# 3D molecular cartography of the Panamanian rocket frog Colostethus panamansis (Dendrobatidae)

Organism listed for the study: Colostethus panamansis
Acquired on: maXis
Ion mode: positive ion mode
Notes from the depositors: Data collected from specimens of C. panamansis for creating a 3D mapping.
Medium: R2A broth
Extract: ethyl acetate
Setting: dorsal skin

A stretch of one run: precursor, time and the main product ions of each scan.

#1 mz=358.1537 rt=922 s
(165.106 21)
(166.111 12)
(210.107 8)
(211.112 84)
(212.121 100)
(213.131 9)
(250.069 7)
(340.142 11)
(340.169 8)
(358.158 15)

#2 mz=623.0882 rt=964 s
(331.983 13)
(394.005 20)
(414.015 17)
(416.010 14)
(456.029 18)
(476.035 23)
(478.033 38)
(540.053 86)
(558.066 32)
(623.088 100)

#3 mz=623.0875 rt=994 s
(331.982 12)
(394.005 22)
(414.014 14)
(416.009 14)
(456.027 19)
(476.035 23)
(478.032 39)
(540.054 92)
(558.065 31)
(623.088 100)

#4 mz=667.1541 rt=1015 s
(164.937 7)
(262.911 10)
(373.988 7)
(392.010 6)
(439.835 8)
(540.053 12)
(577.254 8)
(622.085 100)
(623.106 25)
(655.034 6)

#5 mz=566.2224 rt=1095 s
(170.045 6)
(200.945 6)
(252.943 6)
(329.032 6)
(360.160 100)
(361.163 12)
(404.152 36)
(405.166 21)
(406.150 7)
(564.214 10)

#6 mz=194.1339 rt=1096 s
(95.098 2)
(97.082 2)
(107.059 71)
(108.063 5)
(111.017 3)
(135.055 100)
(136.059 11)
(169.055 2)
(171.034 4)
(194.134 11)

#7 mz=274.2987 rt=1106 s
(106.094 5)
(107.094 2)
(136.089 2)
(193.143 2)
(212.254 3)
(228.130 2)
(230.270 4)
(256.288 12)
(257.301 2)
(274.298 100)

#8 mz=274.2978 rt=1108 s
(104.085 5)
(106.105 5)
(123.098 5)
(184.094 4)
(224.118 4)
(229.111 4)
(230.171 4)
(254.267 7)
(256.281 18)
(274.298 100)

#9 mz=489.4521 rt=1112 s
(120.026 12)
(136.081 11)
(141.114 9)
(249.273 10)
(444.388 100)
(445.390 28)
(446.384 15)
(446.416 13)
(447.392 10)
(489.453 53)

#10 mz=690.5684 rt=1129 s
(95.092 5)
(109.106 5)
(135.131 8)
(237.238 12)
(239.256 11)
(549.533 100)
(550.534 47)
(551.550 20)
(552.548 6)
(622.075 7)

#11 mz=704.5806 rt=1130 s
(125.106 9)
(135.127 12)
(238.253 12)
(239.256 15)
(281.292 14)
(561.534 76)
(562.546 29)
(563.548 100)
(564.557 27)
(565.558 10)

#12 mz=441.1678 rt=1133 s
(159.022 11)
(167.126 8)
(169.108 20)
(177.029 8)
(214.128 7)
(260.116 11)
(305.135 100)
(306.139 23)
(380.248 14)
(441.166 20)
